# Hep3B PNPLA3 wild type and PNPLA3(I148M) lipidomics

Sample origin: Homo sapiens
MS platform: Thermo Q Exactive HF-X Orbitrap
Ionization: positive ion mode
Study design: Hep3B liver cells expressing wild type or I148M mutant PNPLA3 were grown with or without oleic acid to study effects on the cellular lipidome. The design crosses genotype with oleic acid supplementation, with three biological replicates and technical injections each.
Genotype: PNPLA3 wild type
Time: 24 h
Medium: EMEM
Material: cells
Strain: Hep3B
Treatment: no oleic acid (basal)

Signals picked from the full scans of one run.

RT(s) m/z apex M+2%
1003 850.7847 2.7e6 -
1003 768.5531 9.6e5 -
1003 264.2685 6.7e5 -
1003 610.6132 5.0e5 -
1003 654.6409 4.9e5 -
1004 826.6679 4.9e5 -
1006 1011.9171 2.8e6 -
1006 808.6213 2.5e6 10
1006 989.8619 1.9e6 22
1006 838.6309 1.6e6 20
1006 1025.9344 6.0e5 -
1006 986.9124 5.4e5 -
1006 898.6521 4.9e5 -
1007 947.9113 3.9e6 20
1007 823.6664 1.7e6 -
1007 829.6970 1.3e6 -
1007 810.6822 8.5e5 -
1008 760.6209 5.3e5 -
1010 838.7117 1.6e6 18
1010 1028.9160 9.8e5 -
1010 860.6945 5.6e5 -
1011 628.5993 2.2e6 -
1011 650.6567 1.1e6 -
1012 666.6519 4.5e6 10
1012 660.5691 1.7e6 -
1012 1266.2028 9.4e5 -
1012 586.5918 8.6e5 -
1012 634.6130 6.2e5 -
1014 674.6454 9.8e5 -
1014 696.6260 8.1e5 -
1014 697.6616 7.8e5 -
1014 714.6891 7.4e5 -
1014 656.6340 6.9e5 -
1014 1076.7893 5.2e5 -
1017 1055.2972 3.5e6 59
1017 1054.2966 3.2e6 -
1018 892.6798 8.5e5 -
1018 1081.3077 5.1e5 86
1019 636.6287 1.3e6 -
1019 828.6471 1.3e6 -
1019 800.6499 5.1e5 -
1021 768.6708 7.9e5 -
1022 773.6215 7.5e5 -
1022 751.5636 5.4e5 -
1022 698.6084 5.4e5 -
1023 876.6463 4.4e6 31
1024 851.6631 7.5e5 -
1024 614.6227 6.9e5 -
1024 856.7357 5.9e5 -
1024 1625.3893 5.2e5 -
1025 1483.3041 5.9e5 -
1025 986.8823 5.4e5 -
1026 654.6376 1.2e6 -
1026 703.6538 4.7e5 -
1027 1318.2323 3.7e6 46
1027 686.5849 3.1e6 16
1027 612.6077 1.9e6 -
1027 1296.2501 9.4e5 50
1027 706.6815 6.3e5 -
1027 262.2528 6.2e5 -
1027 780.6256 5.6e5 -
1027 707.7037 4.9e5 -
1028 876.6854 9.2e5 -
1028 383.3306 7.7e5 -
1030 877.6890 5.4e5 -
1034 662.6441 1.4e6 -
1034 644.6339 1.3e6 22
1034 624.6285 1.3e6 -
1034 727.5634 9.2e5 21
1034 646.6102 5.0e5 -
1037 874.6261 8.5e5 -
1038 776.6525 1.9e6 -
1038 650.6420 7.5e5 -
1038 797.6903 6.0e5 -
1038 803.6735 4.9e5 -
1039 808.9353 8.8e5 -
1039 822.5476 8.7e5 -
1040 844.6786 5.0e6 -
1040 870.6939 3.3e6 18
1040 878.6609 1.9e6 23
1040 1026.9448 1.1e6 -
1040 847.6772 9.3e5 -
1040 1025.9322 6.9e5 -
1040 899.6506 5.1e5 -
1040 821.7087 4.9e5 -
1040 1011.9167 4.7e6 35
1040 984.9044 4.3e6 -
1040 802.6312 3.7e6 15
1040 989.8610 3.7e6 25
1040 802.6744 1.1e6 -
1040 816.6113 6.1e5 -
1040 918.6924 5.5e5 -
1041 947.9108 5.9e6 23
1041 703.5669 1.0e6 -
1041 698.6076 9.0e5 -
1041 725.6094 8.0e5 -
1041 905.6700 7.9e5 -
1041 384.3253 7.8e5 -
1041 921.7135 7.0e5 -
1041 874.6567 6.9e5 -
1041 214.4057 4.8e5 -
1042 369.3512 1.5e6 -
1042 668.6545 7.7e5 -
1042 701.5478 7.2e5 -
1043 852.6841 3.0e6 -
1043 1164.8329 9.9e5 -
1044 620.6328 2.2e6 -
1044 920.7082 9.1e5 -
1046 680.6664 2.8e6 -
1046 853.6889 1.6e6 -
1046 703.6541 4.9e5 -
1047 1128.3148 1.8e6 107
1047 828.6466 1.7e6 20
1047 674.5840 1.2e6 -
1047 739.5714 6.0e5 -
1047 878.6993 5.6e5 -
1049 1246.1616 2.3e6 40
1049 1310.1673 2.1e6 52
1049 1288.1123 1.9e6 45
1049 673.5739 1.1e6 -
1049 1325.1955 6.9e5 -
1050 694.6341 8.3e5 -
1051 269.2262 5.4e6 -
1051 818.6624 1.4e6 19
1051 600.6076 1.3e6 -
1051 640.6025 5.7e5 -
1052 826.7133 9.6e5 -
1054 995.9106 6.9e5 27
1055 634.6496 4.0e6 10
1055 656.6315 1.1e6 -
1055 678.6875 6.9e5 -
1055 761.6974 5.2e5 -
1056 647.5584 1.7e6 12
1057 642.6027 1.2e6 -
1057 607.5664 5.6e5 -
1057 663.5323 4.9e5 -
1057 662.6444 1.5e6 -
1057 644.6344 1.1e6 14
1057 673.5737 1.1e6 -
1058 854.6600 1.2e6 19
1060 822.6732 2.3e6 -
1060 894.6940 1.6e6 28
1060 816.6523 4.9e5 -
1061 676.6601 3.1e6 15
1061 698.6422 2.7e6 14
1061 658.6493 2.1e6 15
1061 720.6971 5.6e5 -
1063 608.6339 6.1e6 10
1063 630.6159 1.2e6 -
1063 652.6741 6.7e5 -
1066 638.6469 9.8e5 -
1068 1030.8042 9.5e5 24
1069 1056.8193 4.7e5 -
1072 678.6869 1.5e6 -
1072 1203.3344 1.5e6 60
1072 1202.3333 1.1e6 -
1072 577.5185 6.4e5 -
1073 1322.2637 6.2e6 47
1073 614.6232 3.7e6 15
1073 688.6004 3.7e6 13
1073 1300.2813 3.3e6 55
1073 656.6283 1.6e6 -
1073 264.2683 1.5e6 -
1073 282.2789 9.7e5 -
1073 1306.2716 8.9e5 -
1073 708.6970 7.7e5 -
1073 1284.2852 7.6e5 -
1073 383.3305 7.2e5 -
1073 214.4037 5.9e5 -
1073 836.7328 5.5e5 -
1073 696.5920 5.2e5 -
1073 856.6763 4.8e5 -
1074 709.7176 5.7e5 -
1075 829.7161 4.1e6 -
1075 840.7285 3.6e6 -
1075 822.7180 1.0e6 -
1075 1412.9586 6.6e5 -
1075 779.7956 5.3e5 -
1076 862.7098 8.3e5 -
1078 831.7222 6.0e5 -
1079 735.5694 1.3e6 22
1080 721.5803 6.7e5 -
1081 271.1514 1.3e6 -
1081 743.6382 4.8e5 -
1082 217.1046 7.8e5 -
1084 830.6633 3.1e6 21
1085 676.6604 1.4e6 -
1085 698.6425 1.1e6 18
1085 658.6493 9.0e5 -
1086 995.9110 1.3e6 27
1086 646.6511 6.0e5 -
1087 664.6616 8.1e5 -
1089 1362.9436 9.4e5 36
1090 817.6099 3.1e6 19
1090 622.6496 1.4e6 -
1090 833.5841 9.3e5 -
1090 868.6788 7.0e5 -
1090 796.6991 6.9e5 -
1090 854.6994 5.4e5 -
1091 795.6282 4.6e6 22
